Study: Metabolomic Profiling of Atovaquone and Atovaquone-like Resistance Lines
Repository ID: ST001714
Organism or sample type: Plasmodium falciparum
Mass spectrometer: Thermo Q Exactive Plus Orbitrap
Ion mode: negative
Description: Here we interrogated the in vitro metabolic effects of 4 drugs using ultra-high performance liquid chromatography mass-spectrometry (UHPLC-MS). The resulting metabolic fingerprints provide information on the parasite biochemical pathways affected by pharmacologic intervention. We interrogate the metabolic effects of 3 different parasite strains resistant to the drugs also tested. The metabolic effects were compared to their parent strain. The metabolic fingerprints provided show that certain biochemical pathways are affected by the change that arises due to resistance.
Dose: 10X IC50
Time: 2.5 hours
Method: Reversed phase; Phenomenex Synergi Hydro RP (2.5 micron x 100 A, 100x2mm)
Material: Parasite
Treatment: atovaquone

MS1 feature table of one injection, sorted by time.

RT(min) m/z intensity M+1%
9.00 229.069 1.9e5 10
9.00 381.009 1.7e5 11
9.00 164.957 1.5e5 -
9.00 143.071 1.3e5 -
9.00 245.034 1.2e5 -
9.00 127.040 1.1e5 -
9.00 115.076 1.1e5 -
9.00 291.007 9.6e4 -
9.00 216.928 8.9e4 -
9.01 160.935 5.9e5 -
9.01 171.139 1.9e5 -
9.01 284.990 1.8e5 -
9.01 149.061 1.4e5 -
9.01 118.927 1.3e5 -
9.01 94.981 1.3e5 -
9.01 162.996 1.3e5 -
9.01 129.092 1.2e5 -
9.01 128.950 1.1e5 -
9.01 222.098 9.3e4 -
9.04 300.135 3.3e5 17
9.04 121.031 1.3e5 -
9.04 85.029 1.3e5 -
9.04 262.166 1.2e5 -
9.04 343.032 8.9e4 -
9.05 117.929 5.0e5 -
9.05 204.124 4.0e5 -
9.05 169.048 4.0e5 -
9.05 305.023 3.5e5 -
9.05 113.022 3.0e5 -
9.05 267.046 2.6e5 -
9.05 112.986 2.5e5 -
9.05 148.061 2.4e5 -
9.05 132.923 2.1e5 -
9.05 131.944 2.0e5 -
9.05 135.045 2.0e5 -
9.05 116.921 1.9e5 -
9.05 100.040 1.9e5 -
9.05 316.979 1.1e5 -
9.05 162.931 9.3e4 -
9.06 143.108 1.5e5 -
9.06 186.966 1.2e5 -
9.07 256.996 1.1e5 -
9.08 110.976 5.9e5 -
9.08 180.088 3.4e5 8
9.08 260.976 1.8e5 -
9.10 224.023 1.1e5 -
9.12 174.992 2.4e5 -
9.14 211.011 5.6e5 -
9.14 219.143 4.8e5 -
9.14 115.040 4.7e5 6
9.14 181.009 3.3e5 -
9.14 157.048 1.2e5 -
9.14 195.099 1.2e5 -
9.14 102.020 1.0e5 -
9.14 197.043 9.3e4 -
9.15 143.032 1.2e5 -
9.15 118.927 1.2e5 -
9.16 159.939 1.7e5 -
9.18 141.000 9.0e4 -
9.19 229.012 2.6e5 -
9.19 159.122 1.6e5 -
9.19 101.934 1.4e5 -
9.19 145.050 1.1e5 -
9.20 144.967 3.3e5 -
9.20 146.964 1.2e5 -
9.21 251.015 2.6e5 9
9.22 190.994 1.0e5 -
9.23 213.038 5.2e5 9
9.23 204.124 3.7e5 -
9.23 154.996 3.4e5 -
9.23 171.986 2.6e5 -
9.23 251.051 1.3e5 -
9.23 327.001 8.6e4 -
9.24 197.007 4.6e5 7
9.24 267.066 1.8e5 -
9.24 246.135 1.3e5 -
9.24 184.986 8.8e4 -
9.25 206.968 2.4e5 -
9.25 244.998 2.2e5 8
9.26 250.058 2.0e5 13
9.26 118.927 1.1e5 -
9.26 199.022 8.8e4 -
9.27 306.050 1.0e5 -
9.33 698.079 1.1e5 26
9.34 760.079 1.5e5 26
9.37 540.031 2.1e5 15
9.39 601.078 1.4e5 46
9.46 744.106 2.1e5 28
9.49 101.024 1.2e5 -
9.49 192.088 9.1e4 -
9.50 194.095 6.3e5 10
9.50 178.973 6.2e5 -
9.50 171.028 4.1e5 -
9.50 134.895 3.0e5 -
9.50 204.124 2.9e5 -
9.50 143.991 2.5e5 -
9.50 113.022 2.2e5 -
9.50 116.972 2.2e5 -
9.50 160.999 1.4e5 -
9.50 161.914 1.1e5 -
9.50 229.069 1.1e5 -
9.50 101.934 1.0e5 -
9.50 136.892 9.8e4 -
9.50 157.048 9.0e4 -
9.50 154.928 8.7e4 -
9.51 200.166 1.8e5 -
9.51 222.999 1.3e5 -
9.51 469.065 1.3e5 13
9.51 188.018 9.7e4 -
9.52 364.119 1.1e5 -
9.64 320.093 2.9e5 13
9.74 297.067 8.9e4 14
9.77 260.976 1.1e5 -
9.81 144.030 1.9e5 -
9.90 245.114 2.2e5 11
9.96 313.081 4.1e5 8
9.96 213.018 2.7e5 7
9.99 148.008 1.8e5 -
10.04 373.308 3.1e5 23
10.04 269.103 2.1e5 -
10.04 145.051 1.9e5 -
10.05 305.080 1.8e5 16
10.06 329.125 3.9e5 15
10.08 205.029 2.5e5 -
10.12 405.032 1.3e5 -
10.20 282.169 1.6e5 -
10.20 275.203 1.0e5 18
10.21 298.164 9.7e4 -
10.22 274.203 2.6e5 -
10.23 181.010 2.7e5 -
10.23 378.188 2.5e5 -
10.25 372.171 4.3e5 17
10.27 306.229 1.9e5 -
10.28 276.199 4.3e5 -
10.28 310.170 3.9e5 13
10.28 267.046 1.7e5 -
10.28 429.370 1.5e5 29
10.28 451.352 1.2e5 26
10.28 340.211 1.1e5 20
10.28 454.174 1.0e5 22
10.28 334.141 9.5e4 -
10.28 263.013 9.0e4 -
10.29 118.927 1.1e5 -
10.29 272.140 1.1e5 -
10.34 245.114 6.4e5 -
10.34 117.929 4.5e5 8
10.34 305.023 2.8e5 10
10.34 209.005 2.1e5 -
10.34 267.096 1.6e5 11
10.34 170.082 1.2e5 -
10.40 384.033 2.2e5 10
10.41 369.022 6.3e5 9
10.41 695.088 2.7e5 25
10.41 710.099 2.1e5 23
10.41 445.017 1.5e5 -
10.41 348.038 1.2e5 -
10.41 445.008 1.1e5 -
10.41 133.051 8.7e4 -
10.42 174.993 2.6e5 -
10.42 189.008 2.3e5 -
10.42 256.996 1.3e5 -
10.42 216.854 8.7e4 -
10.45 289.214 2.9e5 15
10.45 665.106 2.1e5 18
10.46 199.059 2.5e5 -
10.47 540.206 6.5e5 23
10.47 237.092 5.3e5 8
10.47 210.150 5.2e5 15
10.47 171.066 5.1e5 9
10.47 259.130 4.9e5 13
10.47 206.119 3.8e5 11
10.47 343.041 3.1e5 -
10.47 229.012 2.8e5 -
10.47 230.022 2.8e5 9
10.47 505.167 2.7e5 19
10.47 513.211 2.6e5 23
10.47 285.255 1.9e5 14
10.47 341.318 1.7e5 18
10.47 415.035 1.3e5 -
10.47 360.964 1.0e5 -
10.47 150.056 1.0e5 -
10.47 359.292 1.0e5 -
10.47 255.010 1.0e5 -
10.47 584.233 8.9e4 27
10.48 199.001 4.2e5 -
10.48 145.051 3.8e5 -
10.48 635.124 3.4e5 17
10.48 127.040 2.5e5 -
10.48 801.251 1.8e5 38
10.48 136.077 1.6e5 -
10.48 341.026 1.4e5 -
10.48 158.527 1.4e5 15
10.48 579.104 1.2e5 -
10.48 657.106 1.0e5 -
10.48 166.975 9.4e4 -
10.48 155.463 9.2e4 -
10.49 114.934 1.9e5 -
10.49 230.870 1.2e5 -
10.49 128.950 1.2e5 -
10.50 132.924 2.6e5 -
10.50 131.944 2.5e5 -
10.50 158.939 2.0e5 -
10.50 384.149 1.9e5 13
10.50 419.028 1.1e5 -
10.50 354.138 1.1e5 -
10.50 581.153 1.0e5 21
10.50 113.926 1.0e5 -
10.51 415.026 4.0e5 11
10.51 201.026 3.5e5 14
10.51 159.939 3.3e5 -
10.51 275.045 1.8e5 -
10.51 237.020 1.1e5 -
10.52 261.030 5.5e5 10
10.52 192.959 2.0e5 -
10.52 254.959 2.0e5 -
10.52 238.969 1.8e5 -
10.52 247.014 1.7e5 -
10.52 263.007 1.0e5 -
10.52 189.980 9.7e4 -
10.52 218.981 8.9e4 -
10.53 316.979 3.9e5 -
10.53 392.966 1.9e5 11
10.53 343.033 1.7e5 -
10.53 318.975 1.6e5 -
10.53 360.977 1.4e5 -
10.53 302.964 9.8e4 -
10.55 220.960 1.9e5 -
10.55 456.996 1.4e5 -
10.55 188.972 9.7e4 -
10.56 284.991 4.2e5 8
10.56 485.135 1.4e5 22
10.57 381.010 3.3e5 -
10.57 220.996 3.1e5 -
10.58 204.943 1.5e5 -
10.59 161.936 1.2e5 -
10.59 352.065 9.0e4 -
10.63 232.975 1.0e5 -
10.64 372.171 4.6e5 19
10.64 390.144 1.2e5 18
10.65 454.174 1.0e5 23
10.70 423.153 2.8e5 19
10.77 204.124 1.6e5 -
10.78 214.988 3.9e5 6
10.78 221.004 3.3e5 7
10.78 296.991 1.4e5 9
10.78 275.009 1.2e5 8
10.78 139.001 9.4e4 -
10.79 257.028 4.7e5 9
10.79 352.065 2.3e5 10
10.79 185.007 1.7e5 -
10.79 243.049 1.6e5 8
10.79 216.945 1.3e5 -
10.79 174.978 1.1e5 -
10.80 332.147 3.2e5 15
10.80 646.108 1.1e5 -
10.84 431.251 1.1e5 22
10.92 348.088 2.3e5 12
10.93 394.124 1.9e5 15
10.97 376.119 1.3e5 -
10.98 195.033 4.3e5 7
11.01 276.199 5.6e5 -
11.01 330.167 1.4e5 -
11.02 213.039 1.3e5 -
11.02 116.921 1.1e5 -
11.05 693.120 1.2e5 20
11.06 428.059 3.9e5 12
11.06 274.203 2.5e5 13
11.06 347.053 1.0e5 -
11.09 129.056 5.2e5 6
11.10 429.370 1.7e5 28
11.10 277.086 1.4e5 12
11.10 306.229 1.4e5 -
11.10 204.028 1.2e5 -
11.12 275.203 1.4e5 -
11.13 373.308 5.0e5 -
11.13 310.169 2.8e5 -
11.13 282.169 1.5e5 14
11.13 279.099 1.3e5 14
11.14 451.352 1.0e5 -
11.15 219.087 1.6e5 -
11.15 368.154 1.4e5 -
11.16 378.188 1.5e5 -
11.16 374.311 1.1e5 -
11.16 211.038 9.0e4 -
11.20 218.103 2.7e5 8
11.20 159.066 2.0e5 8
11.23 219.087 1.9e5 -
11.26 141.056 1.8e5 -
11.29 324.216 1.1e5 23
11.29 321.232 9.8e4 -
11.31 116.035 1.5e5 -
11.33 219.087 1.8e5 -
11.33 213.075 9.2e4 -
11.37 361.046 3.6e5 11
11.37 262.130 1.6e5 -
11.40 333.055 9.9e4 -
11.41 327.038 3.4e5 11
11.41 209.059 2.2e5 10
11.41 116.973 9.2e4 -
11.41 191.073 8.9e4 -
11.42 251.051 5.0e5 10
11.42 263.007 2.8e5 9
11.42 155.033 2.6e5 -
11.42 355.069 1.6e5 -
11.42 345.276 1.5e5 -
11.42 213.075 1.2e5 -
11.42 231.019 1.1e5 -
11.45 352.159 2.7e5 -
11.51 219.087 1.6e5 -
11.52 279.083 1.9e5 -
11.52 265.032 1.5e5 -
11.52 261.134 1.4e5 -
11.52 265.003 1.1e5 -
11.52 228.161 9.2e4 -
11.52 244.192 8.7e4 -
11.55 510.218 2.1e5 21
11.55 189.077 1.2e5 -
11.58 213.075 1.3e5 -
11.61 275.089 3.8e5 -
11.62 173.082 3.8e5 9
11.62 232.119 2.4e5 -
11.62 216.161 2.2e5 13
11.62 229.192 1.3e5 13
11.63 200.166 3.8e5 -
11.63 246.135 1.9e5 13
11.64 213.075 1.2e5 -
11.64 211.059 8.8e4 -
11.66 114.093 2.6e5 8
11.66 283.055 1.5e5 -
11.67 158.119 6.6e5 -
11.67 194.095 5.4e5 9
11.67 141.056 4.0e5 -
11.67 273.066 3.6e5 -
11.67 204.124 2.6e5 -
11.67 230.176 2.2e5 -
11.67 359.158 2.0e5 15
11.67 260.150 1.3e5 -
11.67 174.114 1.2e5 -
11.67 235.119 1.2e5 13
11.67 368.108 1.1e5 -
11.67 205.072 8.8e4 -
11.68 151.061 2.7e5 7
11.68 154.087 2.1e5 -
11.68 291.039 9.6e4 -
11.69 183.028 2.7e5 7
11.70 131.071 2.2e5 -
11.70 289.214 1.9e5 -
11.70 186.114 1.5e5 -
11.70 177.077 1.4e5 -
11.70 217.108 1.1e5 -
11.70 180.067 9.3e4 -
11.71 131.035 4.6e5 -
11.71 247.174 1.4e5 -
11.72 138.020 2.5e5 -
11.72 389.168 2.3e5 15
11.72 147.030 2.2e5 -
11.72 224.127 1.2e5 -
11.72 204.122 9.7e4 -
11.72 228.197 8.9e4 -
11.72 243.171 8.8e4 -
11.73 279.021 2.8e5 -
11.73 232.995 1.4e5 -
11.73 153.016 1.1e5 -
11.73 355.007 1.1e5 -
11.73 229.046 1.1e5 -
11.73 294.995 9.1e4 -
11.74 133.014 5.5e5 -
11.74 197.018 3.1e5 -
11.74 285.070 2.7e5 -
11.74 275.961 2.7e5 -
11.74 175.059 2.6e5 -
11.74 395.043 1.6e5 -
11.74 161.046 1.5e5 -
11.74 204.942 1.4e5 -
11.74 243.023 1.1e5 -
11.74 299.050 1.0e5 -
11.74 301.036 9.9e4 -
11.74 301.066 9.2e4 -
11.75 162.931 1.6e5 -
11.75 258.042 1.6e5 22
11.75 304.079 1.5e5 -
11.75 333.026 1.2e5 -
11.76 175.060 5.0e5 -
11.76 747.131 1.1e5 28
11.77 272.967 3.0e5 8
11.77 132.046 1.2e5 -
11.77 423.101 8.8e4 -
11.78 549.105 6.2e5 -
11.78 275.961 5.5e5 -
11.79 725.149 2.8e5 24
11.79 273.013 2.8e5 -
11.79 451.132 2.3e5 16
11.79 175.367 1.1e5 -
11.79 879.210 9.1e4 37
11.79 527.123 4.9e5 23
11.79 741.114 2.2e5 33
11.79 565.070 1.9e5 -
11.79 276.960 1.5e5 -
11.79 318.094 1.4e5 -
11.79 116.007 1.4e5 -
